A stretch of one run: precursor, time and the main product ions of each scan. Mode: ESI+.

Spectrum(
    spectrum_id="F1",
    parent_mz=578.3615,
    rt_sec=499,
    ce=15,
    mass=[577.387, 578.361, 578.399, 578.685],
    h=[17, 999, 6, 113]
)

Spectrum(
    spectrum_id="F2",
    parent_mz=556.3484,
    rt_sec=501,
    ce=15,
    mass=[556.318, 556.349, 556.388],
    h=[8, 999, 5]
)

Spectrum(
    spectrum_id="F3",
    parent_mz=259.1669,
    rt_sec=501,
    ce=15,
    mass=[90.966, 105.073, 112.967, 131.084, 135.118, 160.862, 163.076, 179.954, 187.152, 189.090, 190.928, 200.860, 215.088, 234.896],
    h=[999, 581, 654, 525, 563, 433, 636, 509, 908, 563, 509, 672, 763, 472]
)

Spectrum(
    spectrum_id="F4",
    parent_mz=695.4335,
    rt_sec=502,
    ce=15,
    mass=[73.907, 695.435],
    h=[13, 999]
)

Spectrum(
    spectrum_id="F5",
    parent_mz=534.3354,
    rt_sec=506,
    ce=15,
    mass=[533.365, 534.336, 534.369, 534.380, 534.660],
    h=[41, 999, 13, 7, 242]
)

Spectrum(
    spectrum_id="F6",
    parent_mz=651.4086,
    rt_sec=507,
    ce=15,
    mass=[651.408, 651.736],
    h=[999, 26]
)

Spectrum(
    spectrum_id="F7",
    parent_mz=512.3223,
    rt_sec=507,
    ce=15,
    mass=[104.104, 104.107, 457.231, 512.323],
    h=[5, 8, 55, 999]
)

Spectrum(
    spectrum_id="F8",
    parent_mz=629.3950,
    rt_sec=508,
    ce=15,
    mass=[628.047, 629.396, 629.849],
    h=[6, 999, 6]
)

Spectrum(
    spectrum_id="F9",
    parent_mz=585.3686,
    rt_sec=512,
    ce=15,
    mass=[584.027, 584.359, 585.370],
    h=[8, 9, 999]
)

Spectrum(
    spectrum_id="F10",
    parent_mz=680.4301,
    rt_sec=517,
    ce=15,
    mass=[679.456, 679.478, 680.429, 680.471, 680.751, 680.764],
    h=[93, 11, 999, 29, 15, 11]
)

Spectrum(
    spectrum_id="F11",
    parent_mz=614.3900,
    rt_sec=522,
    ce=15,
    mass=[614.390],
    h=[999]
)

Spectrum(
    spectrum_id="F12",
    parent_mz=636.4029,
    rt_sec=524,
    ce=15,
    mass=[635.431, 636.404, 636.726],
    h=[20, 999, 146]
)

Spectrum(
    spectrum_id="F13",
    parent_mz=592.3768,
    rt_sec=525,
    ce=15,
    mass=[591.407, 592.378, 592.414, 592.700],
    h=[18, 999, 8, 44]
)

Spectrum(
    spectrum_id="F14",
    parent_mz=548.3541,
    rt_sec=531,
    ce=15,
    mass=[104.107, 125.001, 184.073, 185.078, 529.345, 529.663, 548.351],
    h=[10, 8, 49, 8, 12, 6, 999]
)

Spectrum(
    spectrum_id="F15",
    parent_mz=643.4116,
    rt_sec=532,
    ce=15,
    mass=[642.062, 642.079, 642.403, 643.411],
    h=[5, 5, 8, 999]
)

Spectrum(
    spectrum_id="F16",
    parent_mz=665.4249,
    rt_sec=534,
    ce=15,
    mass=[89.059, 184.074, 474.846, 656.385, 665.425],
    h=[7, 10, 6, 7, 999]
)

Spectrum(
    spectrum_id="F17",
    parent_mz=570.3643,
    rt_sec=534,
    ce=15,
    mass=[81.031, 104.107, 125.002, 177.003, 184.075, 202.984, 270.283, 346.185, 401.750, 487.282, 495.710, 547.347, 552.352, 570.366],
    h=[9, 56, 13, 9, 121, 27, 9, 11, 17, 11, 10, 13, 13, 999]
)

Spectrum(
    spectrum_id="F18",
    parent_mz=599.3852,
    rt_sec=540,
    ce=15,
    mass=[544.333, 599.385],
    h=[5, 999]
)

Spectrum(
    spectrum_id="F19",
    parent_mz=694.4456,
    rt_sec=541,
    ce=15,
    mass=[694.445, 694.685, 694.769],
    h=[999, 6, 18]
)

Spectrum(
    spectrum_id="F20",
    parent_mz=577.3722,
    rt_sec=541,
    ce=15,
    mass=[577.372],
    h=[999]
)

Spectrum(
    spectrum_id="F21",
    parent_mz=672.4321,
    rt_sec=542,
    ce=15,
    mass=[184.073, 672.432],
    h=[11, 999]
)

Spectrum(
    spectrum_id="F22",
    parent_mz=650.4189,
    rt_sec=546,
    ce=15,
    mass=[650.074, 650.419, 650.738],
    h=[7, 999, 8]
)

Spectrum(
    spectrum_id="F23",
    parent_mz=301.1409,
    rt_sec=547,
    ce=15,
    mass=[102.034, 108.003, 122.006, 132.999, 135.014, 138.967, 165.978, 166.984, 167.974, 168.981, 224.040, 267.005, 268.012, 269.019],
    h=[53, 94, 103, 22, 26, 56, 999, 239, 90, 25, 28, 50, 35, 33]
)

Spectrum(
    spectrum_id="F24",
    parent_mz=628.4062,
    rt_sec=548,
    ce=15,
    mass=[628.406],
    h=[999]
)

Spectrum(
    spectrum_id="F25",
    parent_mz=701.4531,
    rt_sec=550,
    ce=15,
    mass=[86.097, 89.061, 125.000, 184.074, 185.076, 701.454],
    h=[18, 7, 22, 239, 11, 999]
)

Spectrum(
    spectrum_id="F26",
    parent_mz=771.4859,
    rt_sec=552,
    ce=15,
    mass=[685.375, 771.486],
    h=[14, 999]
)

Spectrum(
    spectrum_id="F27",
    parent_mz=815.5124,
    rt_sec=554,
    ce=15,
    mass=[184.074, 729.400, 815.511],
    h=[10, 8, 999]
)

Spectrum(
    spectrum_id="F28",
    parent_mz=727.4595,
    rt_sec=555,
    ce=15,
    mass=[641.351, 642.355, 727.459],
    h=[15, 5, 999]
)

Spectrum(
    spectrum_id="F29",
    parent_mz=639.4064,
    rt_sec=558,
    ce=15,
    mass=[553.296, 639.406],
    h=[15, 999]
)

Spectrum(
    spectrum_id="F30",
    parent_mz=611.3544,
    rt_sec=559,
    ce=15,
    mass=[610.882, 611.354, 611.397, 611.722],
    h=[8, 999, 12, 10]
)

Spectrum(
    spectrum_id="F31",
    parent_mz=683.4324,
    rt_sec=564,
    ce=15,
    mass=[69.070, 89.058, 146.983, 184.072, 184.077, 341.300, 487.278, 488.281, 527.328, 546.351, 547.354, 671.621, 674.041, 683.431],
    h=[12, 20, 12, 14, 12, 15, 27, 14, 13, 54, 13, 14, 14, 999]
)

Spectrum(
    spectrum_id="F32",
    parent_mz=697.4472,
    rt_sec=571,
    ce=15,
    mass=[89.059, 184.073, 215.943, 345.186, 389.229, 577.349, 581.328, 592.866, 597.323, 604.565, 610.374, 674.388, 695.858, 697.447],
    h=[10, 30, 17, 12, 10, 10, 11, 13, 10, 17, 12, 12, 10, 999]
)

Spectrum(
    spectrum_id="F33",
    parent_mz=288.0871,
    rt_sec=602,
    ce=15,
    mass=[174.092, 189.159, 274.155, 288.083],
    h=[999, 899, 999, 999]
)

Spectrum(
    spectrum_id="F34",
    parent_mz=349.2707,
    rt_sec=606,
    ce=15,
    mass=[91.020, 107.090, 109.100, 164.045, 196.172, 228.087, 240.148, 282.756, 302.291, 303.697, 308.294, 317.292, 349.269],
    h=[24, 31, 20, 23, 17, 79, 45, 28, 24, 22, 91, 42, 999]
)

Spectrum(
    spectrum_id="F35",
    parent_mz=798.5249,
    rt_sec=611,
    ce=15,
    mass=[162.956, 576.513, 723.428, 737.439, 737.461, 738.445, 738.462, 739.449, 739.470, 740.460, 770.820, 790.150, 796.506, 798.526],
    h=[85, 134, 110, 95, 88, 519, 383, 420, 265, 143, 88, 83, 98, 999]
)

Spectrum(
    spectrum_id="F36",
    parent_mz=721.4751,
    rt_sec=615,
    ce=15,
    mass=[95.087, 146.978, 146.983, 450.944, 542.490, 572.340, 575.503, 576.505, 577.502, 597.484, 598.488, 599.489, 627.916, 721.476],
    h=[20, 44, 125, 33, 22, 19, 230, 118, 26, 748, 382, 50, 26, 999]
)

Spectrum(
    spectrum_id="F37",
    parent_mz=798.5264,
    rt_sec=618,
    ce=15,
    mass=[86.097, 162.954, 350.221, 575.500, 576.509, 614.459, 737.452, 738.451, 739.452, 740.451, 740.468, 741.453, 796.523, 798.524],
    h=[44, 42, 25, 76, 40, 50, 106, 818, 435, 73, 46, 27, 116, 999]
)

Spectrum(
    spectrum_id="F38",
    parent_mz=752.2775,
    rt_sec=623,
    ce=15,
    mass=[89.060, 395.257, 483.976, 516.843, 532.492, 592.362, 691.080, 693.233, 703.201, 734.954, 738.452, 738.846, 740.462, 745.911],
    h=[841, 508, 870, 508, 538, 621, 543, 532, 748, 794, 496, 999, 748, 491]
)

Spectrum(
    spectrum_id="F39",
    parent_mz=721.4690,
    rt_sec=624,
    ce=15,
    mass=[308.692, 443.010, 527.294, 543.329, 571.593, 575.502, 576.505, 577.171, 597.476, 597.488, 597.504, 598.480, 712.161, 721.465],
    h=[364, 346, 286, 278, 332, 357, 396, 286, 881, 782, 279, 433, 718, 999]
)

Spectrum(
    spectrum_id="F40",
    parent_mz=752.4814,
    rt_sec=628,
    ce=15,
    mass=[253.822, 372.732, 542.340, 608.379, 631.062, 632.289, 694.122, 699.449, 708.133, 713.035, 713.435, 724.107, 738.646, 746.952],
    h=[637, 780, 791, 725, 933, 714, 725, 999, 659, 834, 780, 758, 692, 648]
)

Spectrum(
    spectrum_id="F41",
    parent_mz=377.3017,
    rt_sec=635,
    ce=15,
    mass=[69.891, 115.056, 140.051, 140.055, 167.994, 168.001, 207.111, 262.129, 277.174, 286.215, 295.159, 298.797, 300.732, 377.301],
    h=[21, 22, 7, 33, 22, 28, 16, 22, 14, 41, 19, 29, 34, 999]
)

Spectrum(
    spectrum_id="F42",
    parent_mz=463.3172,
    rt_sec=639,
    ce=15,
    mass=[91.053, 135.117, 147.117, 159.119, 162.062, 196.136, 268.160, 326.333, 338.123, 403.328, 405.309, 423.263, 425.439, 463.315],
    h=[60, 47, 104, 119, 114, 93, 52, 54, 54, 78, 119, 60, 93, 999]
)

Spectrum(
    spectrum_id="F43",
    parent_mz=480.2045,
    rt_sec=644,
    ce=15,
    mass=[67.056, 83.084, 148.822, 151.058, 206.118, 211.154, 234.137, 332.259, 353.275, 415.771, 415.975, 421.822, 448.012, 480.204],
    h=[526, 508, 578, 543, 403, 386, 491, 947, 999, 578, 596, 648, 438, 543]
)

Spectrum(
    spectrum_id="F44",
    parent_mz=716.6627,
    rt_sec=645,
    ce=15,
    mass=[230.151, 321.194, 373.216, 455.279, 597.708, 652.730, 688.434, 690.093, 692.086, 698.431, 699.933, 705.454, 706.947, 709.308],
    h=[828, 567, 612, 828, 828, 774, 999, 558, 603, 675, 657, 774, 576, 648]
)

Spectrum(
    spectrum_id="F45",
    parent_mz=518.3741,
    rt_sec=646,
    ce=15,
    mass=[155.025, 173.036, 249.068, 250.070, 305.131, 306.134, 361.192, 362.197, 363.200, 417.256, 418.257, 473.319, 474.311, 474.322],
    h=[16, 16, 423, 49, 509, 87, 999, 226, 33, 364, 120, 309, 26, 84]
)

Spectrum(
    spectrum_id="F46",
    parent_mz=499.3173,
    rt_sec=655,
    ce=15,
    mass=[88.023, 203.925, 231.052, 238.038, 238.091, 240.081, 240.090, 261.093, 278.120, 430.273, 459.681, 461.344, 480.187, 499.319],
    h=[243, 131, 168, 128, 338, 130, 242, 171, 237, 246, 197, 138, 161, 999]
)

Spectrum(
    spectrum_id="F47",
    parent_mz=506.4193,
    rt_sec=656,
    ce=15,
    mass=[91.055, 137.041, 137.045, 165.072, 171.124, 173.134, 197.139, 210.185, 295.209, 296.210, 306.280, 307.280, 340.268, 341.268],
    h=[46, 35, 31, 31, 30, 55, 48, 34, 307, 74, 131, 59, 999, 227]
)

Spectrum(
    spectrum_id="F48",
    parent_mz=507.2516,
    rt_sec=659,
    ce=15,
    mass=[109.103, 151.061, 277.199, 295.209, 296.210, 296.216, 306.276, 307.286, 322.260, 340.266, 341.269, 342.259, 368.880, 460.476],
    h=[33, 48, 44, 195, 55, 37, 73, 34, 36, 999, 111, 48, 41, 36]
)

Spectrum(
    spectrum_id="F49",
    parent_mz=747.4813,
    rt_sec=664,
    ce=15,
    mass=[207.134, 381.899, 576.857, 632.995, 636.391, 639.641, 645.392, 703.443, 705.414, 715.059, 726.112, 736.143, 736.935, 747.471],
    h=[444, 604, 444, 474, 486, 782, 468, 547, 504, 759, 545, 581, 569, 999]
)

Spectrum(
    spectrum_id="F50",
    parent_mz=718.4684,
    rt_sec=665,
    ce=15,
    mass=[213.108, 530.164, 538.665, 562.691, 573.021, 602.628, 615.385, 633.825, 671.399, 672.421, 680.188, 688.766, 707.261, 718.465],
    h=[402, 413, 560, 408, 478, 402, 451, 740, 500, 533, 626, 402, 544, 999]
)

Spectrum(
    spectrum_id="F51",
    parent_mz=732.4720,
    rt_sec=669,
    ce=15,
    mass=[504.319, 510.503, 513.321, 528.720, 576.763, 587.689, 632.013, 632.925, 661.336, 695.816, 709.946, 716.463, 718.842, 732.467],
    h=[164, 173, 124, 115, 122, 167, 113, 113, 156, 115, 170, 136, 112, 999]
)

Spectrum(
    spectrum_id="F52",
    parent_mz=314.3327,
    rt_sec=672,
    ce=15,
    mass=[102.092, 116.107, 314.332],
    h=[25, 36, 999]
)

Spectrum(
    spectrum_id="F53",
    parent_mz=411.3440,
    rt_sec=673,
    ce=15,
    mass=[105.069, 175.076, 301.145, 411.342],
    h=[442, 657, 999, 815]
)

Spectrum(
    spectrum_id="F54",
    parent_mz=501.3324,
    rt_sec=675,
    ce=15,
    mass=[186.161, 194.158, 205.131, 262.982, 314.208, 352.025, 403.356, 409.817, 423.017, 444.340, 446.258, 458.288, 468.885, 469.510],
    h=[492, 462, 611, 447, 611, 492, 775, 820, 581, 552, 462, 552, 462, 999]
)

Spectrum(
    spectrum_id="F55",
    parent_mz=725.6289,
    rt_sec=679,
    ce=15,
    mass=[513.994, 542.492, 557.072, 648.811, 653.548, 661.236, 662.042, 666.484, 714.460, 714.856, 716.459, 724.040, 724.104, 724.116],
    h=[410, 926, 508, 480, 655, 442, 393, 835, 475, 639, 791, 999, 542, 474]
)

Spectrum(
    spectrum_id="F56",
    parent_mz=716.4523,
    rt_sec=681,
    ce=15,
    mass=[313.204, 474.481, 529.992, 553.673, 557.010, 607.386, 637.388, 660.807, 674.586, 677.421, 686.933, 701.703, 701.929, 703.673],
    h=[676, 607, 845, 761, 653, 745, 584, 968, 622, 799, 999, 630, 630, 791]
)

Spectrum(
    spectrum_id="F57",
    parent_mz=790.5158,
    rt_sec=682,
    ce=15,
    mass=[243.100, 588.770, 608.368, 638.260, 640.161, 666.408, 687.444, 707.948, 725.537, 748.473, 772.681, 773.498, 776.293, 790.513],
    h=[441, 422, 448, 422, 636, 655, 389, 409, 422, 461, 999, 396, 422, 385]
)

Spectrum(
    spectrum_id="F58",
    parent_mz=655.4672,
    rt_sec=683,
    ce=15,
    mass=[257.142, 281.236, 442.265, 460.445, 503.326, 539.930, 544.669, 560.420, 594.820, 637.381, 638.238, 646.065, 646.986, 655.468],
    h=[321, 336, 399, 292, 346, 317, 268, 268, 278, 317, 852, 375, 273, 999]
)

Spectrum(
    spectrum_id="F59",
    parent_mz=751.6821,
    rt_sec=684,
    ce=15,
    mass=[327.201, 422.258, 450.946, 483.973, 562.355, 569.356, 587.033, 703.831, 708.943, 720.804, 723.246, 730.235, 732.209, 738.135],
    h=[691, 551, 560, 906, 560, 775, 635, 626, 756, 542, 840, 999, 934, 766]
)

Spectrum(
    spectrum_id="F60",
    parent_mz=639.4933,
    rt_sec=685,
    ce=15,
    mass=[213.111, 278.208, 441.940, 467.550, 498.800, 509.323, 523.032, 587.026, 595.068, 597.248, 606.856, 619.053, 632.388, 639.492],
    h=[42, 30, 50, 29, 32, 77, 30, 35, 40, 29, 81, 33, 88, 999]
)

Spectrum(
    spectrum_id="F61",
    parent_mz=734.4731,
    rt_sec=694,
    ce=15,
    mass=[439.522, 465.295, 543.997, 610.568, 641.995, 644.002, 650.409, 683.770, 711.278, 711.777, 714.205, 723.863, 730.343, 734.462],
    h=[528, 528, 761, 471, 511, 608, 482, 505, 744, 608, 534, 500, 477, 999]
)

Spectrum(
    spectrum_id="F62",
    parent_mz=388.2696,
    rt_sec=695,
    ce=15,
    mass=[57.991, 88.021, 90.042, 119.992, 124.164, 146.965, 164.063, 170.970, 311.324, 333.154, 334.970, 335.012, 369.698, 388.271],
    h=[28, 422, 31, 56, 41, 37, 41, 42, 32, 37, 36, 32, 49, 999]
)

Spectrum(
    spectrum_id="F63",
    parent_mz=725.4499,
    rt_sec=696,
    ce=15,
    mass=[463.758, 511.065, 542.487, 557.739, 592.693, 628.454, 650.912, 692.260, 708.188, 709.587, 712.693, 716.453, 716.937, 721.595],
    h=[614, 511, 747, 674, 710, 644, 496, 599, 674, 681, 496, 999, 560, 533]
)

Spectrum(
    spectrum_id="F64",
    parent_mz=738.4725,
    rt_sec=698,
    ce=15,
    mass=[528.171, 583.367, 602.867, 611.650, 632.900, 658.605, 662.661, 662.902, 697.455, 706.252, 709.188, 718.219, 729.103, 738.475],
    h=[704, 656, 656, 618, 999, 799, 694, 922, 637, 685, 818, 656, 799, 690]
)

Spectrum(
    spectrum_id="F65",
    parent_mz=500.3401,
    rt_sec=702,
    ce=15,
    mass=[72.044, 73.980, 112.031, 167.188, 172.090, 189.128, 240.084, 279.123, 457.208, 463.257],
    h=[999, 477, 477, 795, 431, 477, 772, 636, 386, 340]
)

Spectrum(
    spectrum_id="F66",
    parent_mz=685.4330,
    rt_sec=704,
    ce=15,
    mass=[544.602, 685.433],
    h=[6, 999]
)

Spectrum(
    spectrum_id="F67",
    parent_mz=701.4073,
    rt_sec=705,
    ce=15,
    mass=[184.076, 424.239, 439.201, 495.265, 551.327, 561.019, 563.439, 586.642, 607.389, 638.478, 663.444, 663.460, 676.173, 701.407],
    h=[11, 8, 7, 35, 14, 8, 11, 7, 11, 7, 11, 18, 8, 999]
)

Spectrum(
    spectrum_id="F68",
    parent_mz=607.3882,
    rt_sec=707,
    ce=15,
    mass=[327.077, 328.080, 383.138, 384.144, 439.202, 440.205, 495.263, 496.265, 497.272, 551.315, 551.328, 551.339, 552.330, 607.386],
    h=[633, 87, 392, 89, 463, 173, 999, 354, 66, 53, 303, 70, 200, 113]
)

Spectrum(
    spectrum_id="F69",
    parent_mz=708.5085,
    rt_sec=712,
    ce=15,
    mass=[327.078, 383.140, 439.202, 440.205, 495.264, 496.267, 551.326, 552.330, 607.388, 608.393, 663.452, 664.454, 665.457, 708.510],
    h=[127, 262, 498, 120, 999, 341, 551, 225, 521, 263, 769, 341, 101, 101]
)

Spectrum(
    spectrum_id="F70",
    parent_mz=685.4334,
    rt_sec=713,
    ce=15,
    mass=[549.340, 685.432],
    h=[5, 999]
)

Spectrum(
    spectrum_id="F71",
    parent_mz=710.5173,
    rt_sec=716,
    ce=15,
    mass=[439.203, 440.205, 495.268, 496.268, 497.269, 497.280, 552.332, 553.328, 608.383, 608.397, 609.393, 664.453, 665.454, 666.458],
    h=[211, 209, 337, 732, 191, 117, 411, 207, 216, 294, 175, 999, 290, 141]
)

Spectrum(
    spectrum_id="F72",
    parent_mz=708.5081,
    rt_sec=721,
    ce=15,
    mass=[327.076, 383.139, 383.149, 439.200, 495.264, 496.266, 551.316, 551.326, 552.328, 607.389, 608.395, 663.435, 663.451, 664.453],
    h=[110, 176, 101, 330, 999, 380, 144, 507, 252, 923, 377, 151, 843, 404]
)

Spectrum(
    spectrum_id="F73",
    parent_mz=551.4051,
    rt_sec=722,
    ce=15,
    mass=[160.023, 223.068, 327.074, 351.299, 371.747, 439.199, 444.290, 444.302, 491.380, 491.391, 495.260, 496.266, 506.781, 551.403],
    h=[103, 107, 252, 138, 214, 105, 113, 346, 346, 365, 294, 287, 107, 999]
)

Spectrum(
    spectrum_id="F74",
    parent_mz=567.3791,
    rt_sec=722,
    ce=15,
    mass=[119.087, 121.102, 173.135, 233.259, 251.920, 273.937, 311.313, 332.119, 409.253, 437.997, 482.512, 541.282, 560.497, 567.371],
    h=[230, 287, 207, 230, 264, 241, 218, 253, 195, 299, 276, 276, 195, 999]
)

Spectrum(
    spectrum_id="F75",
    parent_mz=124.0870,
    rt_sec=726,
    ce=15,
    mass=[52.504, 101.205, 124.091],
    h=[999, 500, 641]
)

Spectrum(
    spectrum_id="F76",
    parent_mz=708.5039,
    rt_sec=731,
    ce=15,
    mass=[383.133, 383.149, 439.199, 440.206, 440.218, 495.264, 551.326, 584.853, 593.890, 607.395, 663.449, 664.457, 665.452, 699.454],
    h=[147, 179, 247, 139, 162, 999, 160, 142, 146, 148, 806, 407, 264, 144]
)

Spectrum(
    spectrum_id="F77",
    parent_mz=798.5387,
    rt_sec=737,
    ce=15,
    mass=[184.075, 185.076, 381.448, 721.412, 730.434, 739.457, 739.471, 740.477, 741.466, 741.483, 754.410, 782.486, 798.531, 798.550],
    h=[404, 105, 124, 106, 128, 325, 300, 190, 218, 120, 105, 112, 999, 512]
)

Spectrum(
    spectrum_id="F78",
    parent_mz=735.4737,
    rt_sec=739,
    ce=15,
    mass=[349.214, 366.217, 393.889, 417.267, 441.274, 445.068, 569.854, 579.854, 606.050, 618.685, 698.929, 714.930, 735.466, 735.479],
    h=[267, 424, 245, 249, 288, 437, 472, 267, 253, 402, 494, 463, 471, 999]
)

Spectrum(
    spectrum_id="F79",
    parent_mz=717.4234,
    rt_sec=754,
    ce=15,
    mass=[151.116, 193.154, 323.157, 441.217, 481.161, 497.277, 498.278, 498.290, 499.280, 533.327, 628.985, 655.453, 696.637, 717.424],
    h=[31, 45, 20, 209, 23, 999, 213, 99, 53, 31, 20, 19, 35, 438]
)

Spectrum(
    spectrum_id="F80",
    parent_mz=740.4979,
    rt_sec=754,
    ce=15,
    mass=[151.111, 151.115, 165.092, 193.159, 221.149, 251.047, 307.110, 363.172, 364.176, 419.233, 420.240, 475.294, 476.303, 740.490],
    h=[137, 45, 54, 214, 48, 265, 239, 999, 239, 345, 104, 328, 85, 78]
)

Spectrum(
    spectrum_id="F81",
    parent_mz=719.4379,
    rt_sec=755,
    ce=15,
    mass=[86.095, 184.073, 337.003, 441.208, 445.263, 497.272, 497.283, 498.270, 499.284, 576.856, 655.136, 708.445, 716.442, 719.443],
    h=[280, 228, 259, 357, 249, 426, 999, 604, 301, 270, 270, 410, 249, 760]
)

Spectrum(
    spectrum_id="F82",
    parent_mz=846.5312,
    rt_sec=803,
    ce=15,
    mass=[595.473, 662.467, 663.470, 664.477, 778.534, 779.535, 785.451, 786.453, 787.461, 788.464, 788.484, 789.472, 844.522, 846.534],
    h=[34, 29, 62, 31, 68, 34, 39, 267, 522, 225, 34, 181, 42, 999]
)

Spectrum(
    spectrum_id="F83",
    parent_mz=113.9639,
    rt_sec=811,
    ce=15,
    mass=[51.242, 52.664, 61.733, 64.602],
    h=[843, 703, 999, 733]
)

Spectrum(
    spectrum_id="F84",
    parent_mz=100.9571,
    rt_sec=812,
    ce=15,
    mass=[79.023],
    h=[999]
)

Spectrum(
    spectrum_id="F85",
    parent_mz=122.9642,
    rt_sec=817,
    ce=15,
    mass=[102.535, 107.075],
    h=[714, 999]
)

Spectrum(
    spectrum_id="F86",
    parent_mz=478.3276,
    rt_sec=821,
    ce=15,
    mass=[163.016, 163.179, 166.069, 305.097, 324.082, 351.266, 362.935, 372.236, 402.152, 413.144, 419.254, 420.228, 478.320, 478.331],
    h=[140, 451, 154, 136, 179, 204, 175, 247, 132, 168, 291, 204, 999, 473]
)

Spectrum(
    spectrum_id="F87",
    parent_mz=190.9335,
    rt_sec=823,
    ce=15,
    mass=[72.936, 107.047, 110.009, 120.960, 132.904, 133.078, 150.917, 152.913, 157.030, 168.936, 180.807],
    h=[674, 823, 375, 624, 749, 524, 475, 774, 575, 749, 999]
)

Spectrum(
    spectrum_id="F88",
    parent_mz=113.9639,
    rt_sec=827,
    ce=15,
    mass=[68.957, 75.105, 90.880, 91.883, 106.086, 108.882],
    h=[383, 446, 999, 489, 404, 380]
)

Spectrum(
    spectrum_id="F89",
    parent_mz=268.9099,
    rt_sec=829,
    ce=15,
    mass=[108.962, 132.904, 149.909, 150.916, 155.859, 160.061, 160.885, 163.920, 169.872, 170.867, 185.881, 187.884, 190.927, 198.887],
    h=[434, 736, 999, 771, 876, 473, 491, 473, 541, 666, 683, 683, 789, 561]
)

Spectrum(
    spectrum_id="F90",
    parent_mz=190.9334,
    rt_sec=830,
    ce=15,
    mass=[50.921, 51.006, 103.920, 104.958, 105.127, 107.047, 109.853, 111.971, 117.960, 132.904, 133.903, 135.041, 150.917, 153.107],
    h=[432, 366, 344, 814, 395, 370, 395, 321, 333, 999, 308, 567, 679, 666]
)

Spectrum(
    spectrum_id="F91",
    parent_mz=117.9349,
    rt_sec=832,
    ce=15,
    mass=[57.272, 71.465, 94.614],
    h=[956, 122, 999]
)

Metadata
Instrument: Waters SYNAPT G2-S
